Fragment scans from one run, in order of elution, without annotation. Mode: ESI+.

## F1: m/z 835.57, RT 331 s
581.37: 59
580.36: 235
579.36: 731
302.18: 156
301.18: 999

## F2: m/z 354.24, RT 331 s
354.24: 999
354.18: 35
354.00: 27
352.19: 27
329.14: 54
310.08: 28
297.12: 40
295.16: 34
280.20: 48
280.11: 32
279.19: 894
279.11: 31
264.14: 29
239.34: 28
152.02: 31
148.86: 30
109.43: 28
99.91: 29

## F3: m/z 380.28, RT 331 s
380.27: 536
363.26: 87
362.26: 189
359.21: 61
344.26: 56
339.20: 54
331.24: 56
331.18: 124
330.24: 186
319.16: 62
314.16: 61
313.17: 172
299.15: 58
296.17: 57
295.16: 167
281.20: 77
281.15: 93
280.73: 53
280.20: 226
279.19: 999
263.13: 80
263.06: 59
245.12: 56
237.15: 56
235.14: 57
222.16: 54
209.16: 67
207.11: 53
206.11: 174
149.28: 62
136.23: 64
127.30: 73
123.05: 64
119.02: 62
66.62: 58
64.00: 54

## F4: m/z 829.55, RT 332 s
579.36: 129
577.34: 36
576.34: 34
575.35: 108
574.35: 284
573.34: 999
301.18: 177

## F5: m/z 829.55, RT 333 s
829.53: 41
706.77: 36
585.27: 38
579.72: 32
579.36: 151
577.34: 47
575.36: 136
574.35: 362
573.34: 999
508.26: 32
456.59: 32
328.89: 32
301.17: 246
300.16: 32
295.67: 34
200.89: 36
170.81: 31
160.99: 35

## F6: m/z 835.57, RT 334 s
581.37: 72
580.36: 158
579.36: 719
303.18: 32
302.18: 249
301.17: 999

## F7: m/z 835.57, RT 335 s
581.37: 149
580.36: 323
579.36: 776
574.34: 35
508.20: 33
500.56: 32
302.18: 230
302.11: 34
301.17: 999
275.56: 34
257.79: 41
236.21: 31

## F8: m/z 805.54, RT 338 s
553.37: 79
552.36: 298
551.36: 999
416.27: 47
415.26: 138
414.26: 604
396.25: 68
366.24: 43
364.22: 42
331.18: 207
331.13: 31
314.17: 92
313.17: 552
312.95: 31
296.16: 145
295.16: 555
282.15: 30
263.13: 43
240.09: 57
231.08: 31
215.55: 36
200.10: 40
199.10: 45
198.24: 33

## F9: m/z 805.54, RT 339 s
805.46: 50
554.37: 50
553.37: 56
552.36: 371
551.48: 53
551.36: 999
525.03: 49
489.47: 57
415.26: 127
414.26: 573
414.14: 56
413.26: 50
411.27: 66
400.26: 48
396.25: 82
366.24: 77
361.15: 50
343.43: 50
331.63: 51
331.18: 140
314.17: 122
313.17: 665
301.17: 50
298.16: 48
297.16: 52
296.16: 135
295.16: 950
280.22: 49
265.14: 52
240.10: 50
228.11: 60
201.69: 50
199.10: 122
197.16: 50
171.06: 50
75.29: 59

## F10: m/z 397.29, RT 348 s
397.29: 999
380.29: 71
379.28: 165
367.18: 62
365.14: 102
354.20: 59
352.15: 69
335.44: 81
323.22: 144
315.20: 59
313.16: 71
312.84: 71
306.55: 62
301.19: 65
300.40: 78
298.14: 62
296.19: 59
295.19: 159
295.15: 140
286.59: 96
283.19: 155
282.44: 65
281.13: 71
277.05: 62
271.19: 137
269.17: 89
254.18: 103
223.17: 66
197.12: 71
148.11: 83
137.85: 61
128.65: 63
113.02: 151
98.04: 69
92.77: 83
66.28: 58

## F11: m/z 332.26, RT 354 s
332.26: 999
332.19: 47
329.62: 62
309.11: 87
306.12: 62
300.23: 113
295.15: 89
272.60: 69
269.67: 76
263.13: 82
251.18: 76
241.15: 69
219.10: 84
216.05: 69
206.12: 54
198.13: 67
195.17: 82
177.20: 66
175.33: 61
169.12: 87
162.07: 71
159.09: 71
152.51: 86
151.03: 81
139.10: 103
138.09: 59
121.06: 225
111.12: 72
110.11: 69
107.08: 67
105.55: 71
54.82: 91
49.23: 64

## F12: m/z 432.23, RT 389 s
432.23: 999
432.09: 22
430.33: 32
429.32: 45
426.19: 28
423.16: 21
401.52: 24
386.29: 24
371.16: 23
371.07: 21
366.22: 26
354.04: 28
351.16: 22
347.91: 21
335.29: 23
334.27: 61
321.90: 29
320.15: 24
301.32: 21
294.74: 21
288.93: 24
256.27: 23
226.95: 85
221.88: 27
212.91: 21
203.99: 23
162.55: 25
160.96: 24
150.22: 26
148.07: 25
146.93: 22
132.46: 25
122.06: 23
110.93: 25
105.63: 29
63.43: 22

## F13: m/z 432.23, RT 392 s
432.34: 23
432.23: 999
430.32: 26
429.31: 19
416.57: 34
372.88: 31
372.14: 26
370.89: 39
365.74: 38
361.98: 31
356.48: 50
355.40: 34
353.54: 34
346.15: 39
335.28: 29
334.26: 83
333.28: 26
310.87: 30
300.88: 25
291.70: 30
284.84: 26
274.37: 28
269.17: 28
257.16: 31
256.50: 27
226.95: 67
207.17: 26
201.07: 33
196.01: 29
189.22: 28
188.59: 33
170.96: 29
125.13: 37
124.01: 27
122.38: 28

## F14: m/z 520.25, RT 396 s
520.33: 93
520.24: 999
518.38: 214
517.37: 140
498.27: 74
482.49: 101
477.34: 92
460.20: 84
450.17: 66
439.80: 111
438.86: 92
434.24: 74
424.25: 68
398.94: 88
385.17: 83
369.97: 65
364.18: 88
358.90: 72
337.10: 66
334.28: 63
316.22: 66
311.25: 68
284.20: 75
190.13: 97
188.06: 108
187.03: 79
179.09: 79

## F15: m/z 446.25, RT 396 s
446.34: 39
446.24: 999
446.05: 52
444.24: 48
441.06: 52
419.05: 52
383.22: 54
376.08: 69
314.88: 60
312.99: 65
286.99: 54
263.12: 60
261.19: 63
246.81: 59
240.59: 63
220.12: 78
206.91: 60
158.96: 52

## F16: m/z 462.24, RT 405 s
462.59: 19
462.24: 999
461.99: 27
460.20: 82
459.27: 21
447.83: 28
441.24: 20
439.24: 21
432.84: 18
415.50: 20
414.84: 22
411.93: 21
400.85: 20
398.82: 19
392.28: 22
380.83: 20
379.24: 18
378.89: 18
352.29: 21
349.22: 19
343.86: 23
334.12: 20
330.58: 22
329.27: 19
327.23: 22
321.90: 19
319.15: 22
304.88: 18
292.41: 20
277.28: 23
266.79: 24
261.99: 23
251.13: 18
241.01: 22
228.90: 19
181.00: 27

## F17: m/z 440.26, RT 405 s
440.25: 484
410.29: 138
410.24: 153
409.23: 661
408.23: 999
407.92: 197
392.95: 157
389.35: 173
382.87: 189
372.88: 169
371.15: 185
347.27: 157
334.84: 181
309.17: 145
301.23: 189
225.12: 173
204.06: 201
202.06: 197
186.04: 145
185.04: 150
179.14: 150
167.08: 169
166.09: 145
159.04: 181
150.77: 173
149.06: 393
144.13: 150
127.51: 165
118.07: 193
108.80: 173
105.07: 177
103.05: 169
95.52: 208
95.09: 165
71.64: 193
52.05: 185

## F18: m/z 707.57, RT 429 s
707.49: 135
384.28: 59
383.28: 274
382.50: 36
382.27: 999
349.29: 67
348.29: 342

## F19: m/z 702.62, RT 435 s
685.73: 87
657.94: 66
654.34: 96
639.76: 70
634.88: 102
618.24: 66
612.97: 75
611.09: 75
587.17: 66
579.77: 79
558.98: 77
531.18: 77
530.79: 113
462.24: 71
383.28: 124
382.85: 85
382.27: 325
380.19: 75
379.21: 73
377.32: 145
376.31: 297
355.31: 113
350.29: 55
349.28: 222
348.29: 999
333.99: 71
292.95: 66
277.81: 68
264.30: 71
248.00: 85
226.94: 166
220.94: 85
219.10: 77

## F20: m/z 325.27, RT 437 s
325.27: 102
323.25: 102
323.21: 56
317.18: 69
303.29: 76
301.89: 63
295.28: 160
294.28: 999
293.59: 53
285.29: 87
268.53: 67
252.23: 58
247.80: 76
238.47: 63
225.11: 53
207.18: 120
198.19: 67
196.16: 76
184.17: 59
167.14: 76
158.92: 59
156.96: 61
156.14: 67
153.39: 58
143.07: 70
133.10: 67
109.10: 69
74.99: 73
54.27: 63
49.81: 81

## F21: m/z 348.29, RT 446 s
348.69: 42
348.53: 56
348.29: 999
345.89: 46
335.28: 44
331.56: 63
325.09: 38
320.88: 40
302.88: 46
295.14: 45
280.99: 47
266.03: 38
255.45: 38
252.98: 65
238.13: 53
235.13: 51
218.88: 45
209.18: 46
169.10: 47
152.64: 47
148.09: 39
123.33: 50

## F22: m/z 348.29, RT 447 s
348.28: 999
335.30: 69
325.72: 55
320.89: 64
309.95: 84
302.89: 78
301.20: 55
300.91: 58
287.11: 59
278.90: 83
250.72: 59
239.09: 75
224.20: 67
210.69: 59
210.19: 59
201.17: 64
151.15: 75
151.09: 66
145.09: 55
142.16: 56
112.09: 70

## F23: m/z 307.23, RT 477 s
307.30: 47
307.22: 999
307.16: 58
305.24: 40
305.17: 185
290.66: 41
289.74: 38
285.03: 47
276.49: 47
273.01: 50
261.21: 42
249.11: 50
247.14: 38
245.91: 49
241.15: 54
239.92: 40
231.42: 52
221.93: 43
214.92: 42
207.11: 46
202.46: 57
200.86: 68
198.10: 38
188.30: 47
180.27: 47
174.98: 49
161.09: 45
152.94: 45
151.68: 40
146.24: 60
82.80: 45
73.53: 54
67.90: 45
56.68: 52

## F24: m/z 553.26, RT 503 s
553.39: 78
553.26: 999
553.18: 103
552.98: 110
551.36: 101
551.01: 89
550.41: 89
548.85: 118
530.31: 103
528.14: 127
509.14: 83
460.39: 101
459.80: 85
452.21: 94
442.30: 101
441.29: 143
360.88: 123
350.86: 80
339.28: 80
333.24: 83
318.01: 94
311.27: 98
294.94: 87
288.93: 92
287.68: 78
283.91: 105
257.51: 116
254.29: 107
243.94: 96
235.12: 87
234.15: 87
230.89: 107
226.95: 89
133.08: 78
107.97: 103
75.95: 148

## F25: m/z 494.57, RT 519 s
494.57: 999
494.20: 76
492.54: 55
492.31: 98
492.18: 81
491.52: 85
479.85: 81
464.32: 87
421.24: 87
419.78: 85
412.73: 95
400.18: 78
385.27: 81
367.16: 125
362.92: 95
356.93: 104
356.89: 78
354.88: 74
338.18: 76
304.98: 74
304.43: 102
289.93: 76
288.92: 168
284.18: 85
281.88: 89
243.03: 83
226.95: 195
220.93: 85
215.58: 87
186.79: 100
176.03: 87
169.20: 100
135.05: 100

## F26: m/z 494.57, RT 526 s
494.57: 999
494.25: 36
426.89: 42
425.14: 43
386.45: 60
379.92: 62
373.21: 65
365.79: 64
362.92: 53
345.23: 45
311.17: 46
294.94: 42
288.92: 160
271.32: 54
270.31: 45
243.95: 56
243.29: 52
226.95: 54
214.92: 51
158.97: 47
149.96: 42
141.32: 48
140.96: 42
134.04: 48

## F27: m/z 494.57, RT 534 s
494.95: 46
494.74: 51
494.57: 999
494.43: 52
494.31: 40
494.27: 40
472.77: 43
462.80: 41
460.82: 42
431.16: 43
414.64: 42
405.89: 42
397.99: 50
397.30: 58
396.32: 41
382.84: 43
381.30: 46
379.26: 49
308.88: 40
297.12: 66
294.94: 101
288.93: 50
270.31: 42
264.02: 43
242.29: 40
226.95: 35
225.12: 60
220.94: 58
158.96: 45
93.73: 44

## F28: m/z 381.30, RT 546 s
381.30: 999
381.23: 47
381.19: 51
379.30: 48
379.18: 57
367.09: 49
365.34: 47
361.21: 46
349.23: 44
349.10: 46
337.98: 55
314.83: 57
313.20: 53
303.19: 47
295.19: 53
279.96: 48
276.94: 47
271.05: 46
264.85: 51
264.17: 51
242.94: 64
234.54: 49
230.92: 47
217.63: 48
215.03: 53
195.81: 47
186.90: 52
184.18: 52
181.95: 49
147.94: 65
145.95: 48
109.11: 66
100.07: 75
92.49: 47
74.69: 60

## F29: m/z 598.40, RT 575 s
598.40: 999
598.32: 84
596.35: 73
595.92: 63
588.41: 173
587.91: 66
577.04: 73
564.84: 68
563.49: 79
562.87: 65
562.33: 86
555.14: 81
550.85: 77
534.32: 92
490.86: 65
484.78: 65
473.31: 71
463.19: 76
446.81: 63
381.31: 81
363.28: 66
362.93: 121
347.79: 73
334.85: 63
330.24: 69
277.18: 65
276.16: 94
259.19: 74
239.08: 60
228.95: 61
226.95: 103
199.15: 60
177.12: 92
166.80: 73
158.96: 73
113.64: 86

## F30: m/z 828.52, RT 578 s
828.51: 999
826.56: 19
750.30: 21
694.80: 24
692.86: 21
642.38: 29
641.40: 35
626.06: 21
625.84: 21
608.36: 20
591.81: 24
591.45: 20
556.94: 19
556.86: 24
525.85: 22
502.50: 21
466.53: 25
461.24: 22
460.22: 24
459.22: 48
458.27: 22
393.32: 19
392.27: 67
378.82: 24
374.17: 21
362.92: 20
348.29: 22
339.17: 94
336.94: 20
280.20: 22
279.19: 36
260.95: 19
226.95: 34
160.10: 22
158.96: 31
45.50: 20

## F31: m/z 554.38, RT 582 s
554.37: 999
552.74: 65
552.40: 195
551.89: 195
551.29: 99
550.91: 106
544.38: 89
543.37: 84
538.81: 118
535.58: 91
507.87: 99
499.35: 118
488.32: 137
454.30: 94
444.17: 104
443.86: 99
441.30: 84
440.99: 135
428.76: 89
420.89: 101
395.85: 113
364.20: 84
328.22: 106
309.20: 87
226.95: 84
186.14: 87
158.97: 108

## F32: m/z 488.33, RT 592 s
488.57: 67
488.49: 76
488.33: 999
486.40: 55
486.35: 98
485.80: 57
485.28: 84
467.39: 62
461.21: 55
449.37: 59
442.84: 71
409.39: 100
352.91: 65
344.83: 57
336.93: 62
284.82: 52
263.67: 78
254.15: 100
248.18: 57
226.95: 67
220.93: 63
218.91: 63
216.93: 52
193.86: 67
166.96: 92
114.37: 86
55.91: 76

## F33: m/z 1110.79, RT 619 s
1106.69: 86
979.66: 75
974.83: 86
948.29: 106
945.74: 79
937.14: 75
842.72: 98
838.85: 133
588.45: 83
571.40: 100
570.61: 71
570.38: 346
570.15: 81
569.46: 98
569.38: 999
562.48: 85
561.05: 111
559.49: 77
559.12: 73
498.76: 94
461.32: 81
458.25: 81
457.24: 81
443.20: 83
440.95: 85
430.91: 121
375.04: 75
363.92: 71
362.94: 79
329.25: 71
323.16: 81
279.20: 88
226.95: 367
205.90: 75
150.97: 77
134.07: 131

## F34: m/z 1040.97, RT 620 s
1000.26: 87
959.74: 103
940.84: 97
925.81: 93
906.85: 83
872.83: 119
843.68: 81
838.90: 77
793.60: 77
788.62: 83
595.91: 85
570.37: 166
569.39: 89
498.90: 184
496.56: 220
495.56: 218
495.30: 166
494.82: 77
494.68: 79
494.56: 999
489.88: 81
458.08: 99
431.92: 79
430.92: 129
415.23: 83
362.92: 169
356.92: 93
320.87: 87
288.92: 180
227.96: 103
226.95: 170
226.76: 79
177.38: 111
158.97: 79
133.66: 75
90.98: 93

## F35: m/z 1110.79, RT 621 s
1078.69: 116
1066.92: 90
1043.72: 86
1028.53: 88
1009.20: 86
975.81: 152
974.83: 130
974.65: 80
943.22: 80
906.85: 94
871.80: 78
836.23: 88
587.38: 82
570.69: 76
570.38: 262
569.38: 999
569.15: 80
567.73: 82
566.89: 98
559.51: 86
498.94: 84
457.25: 152
451.88: 86
430.91: 142
420.94: 100
389.00: 100
375.81: 130
363.96: 88
362.92: 122
321.21: 92
305.13: 80
226.95: 222
205.81: 96
161.65: 86
158.96: 78
61.56: 76

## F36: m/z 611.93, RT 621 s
611.92: 104
611.83: 57
608.95: 64
608.42: 39
605.03: 66
572.37: 72
571.38: 76
570.39: 432
569.47: 80
569.38: 999
566.34: 74
561.92: 66
547.16: 57
545.41: 64
539.13: 99
524.82: 90
472.28: 69
457.26: 115
346.83: 72
345.13: 110
340.37: 72
338.05: 62
323.20: 62
320.86: 76
277.18: 57
264.21: 84
236.83: 77
226.95: 187
221.37: 57
158.96: 74
141.01: 66

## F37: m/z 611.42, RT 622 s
611.42: 143
611.27: 54
609.41: 54
607.37: 57
587.39: 53
582.88: 54
581.84: 66
577.36: 66
571.39: 147
570.38: 298
569.86: 69
569.38: 999
568.54: 65
564.04: 56
543.49: 62
521.80: 68
475.40: 65
474.94: 53
457.25: 110
453.88: 59
405.83: 86
393.78: 62
336.92: 57
330.89: 68
308.38: 59
306.90: 66
279.19: 56
226.95: 158
214.99: 63
200.86: 77
184.89: 62
158.97: 66
134.55: 65

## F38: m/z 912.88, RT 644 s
869.17: 80
867.24: 78
842.69: 83
807.77: 76
804.83: 95
777.73: 78
766.97: 112
704.91: 76
643.08: 89
634.90: 87
574.84: 85
574.04: 83
557.48: 80
538.87: 78
498.99: 76
495.56: 546
495.46: 99
494.57: 999
492.86: 99
492.55: 110
441.29: 89
439.17: 93
431.93: 93
430.91: 87
420.82: 80
365.15: 104
362.92: 212
301.18: 85
294.94: 91
279.19: 80
260.87: 85
245.07: 91
228.95: 85
226.95: 500
199.63: 97
175.42: 91

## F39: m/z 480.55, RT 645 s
480.78: 84
480.55: 781
459.30: 86
442.30: 343
441.30: 999
440.27: 76
439.27: 46
415.02: 69
411.11: 76
372.96: 95
361.30: 74
278.89: 86
277.91: 76
256.27: 95
242.29: 76
226.96: 80
162.95: 76

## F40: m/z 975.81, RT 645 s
839.83: 123
838.84: 92
822.89: 94
721.59: 88
704.83: 90
704.62: 99
703.85: 142
702.87: 164
634.89: 87
566.89: 108
559.51: 224
558.49: 556
557.49: 981
522.60: 132
498.91: 121
466.53: 117
442.30: 175
441.29: 283
432.91: 108
430.91: 114
375.91: 87
362.93: 135
294.94: 139
280.38: 110
280.19: 114
279.19: 999
263.11: 92
243.94: 87
227.96: 96
226.95: 532
203.07: 92
158.96: 153
132.59: 112
125.11: 92
97.00: 85
77.38: 96

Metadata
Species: Cyanobacteria
Acquired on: maXis
Preparation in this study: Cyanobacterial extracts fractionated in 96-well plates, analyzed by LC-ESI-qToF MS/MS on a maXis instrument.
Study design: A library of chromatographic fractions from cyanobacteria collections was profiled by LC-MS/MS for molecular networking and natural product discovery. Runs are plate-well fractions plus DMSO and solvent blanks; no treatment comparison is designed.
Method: LC-ESI-qToF MS/MS, maXis
Data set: Cyanobacteria
MassIVE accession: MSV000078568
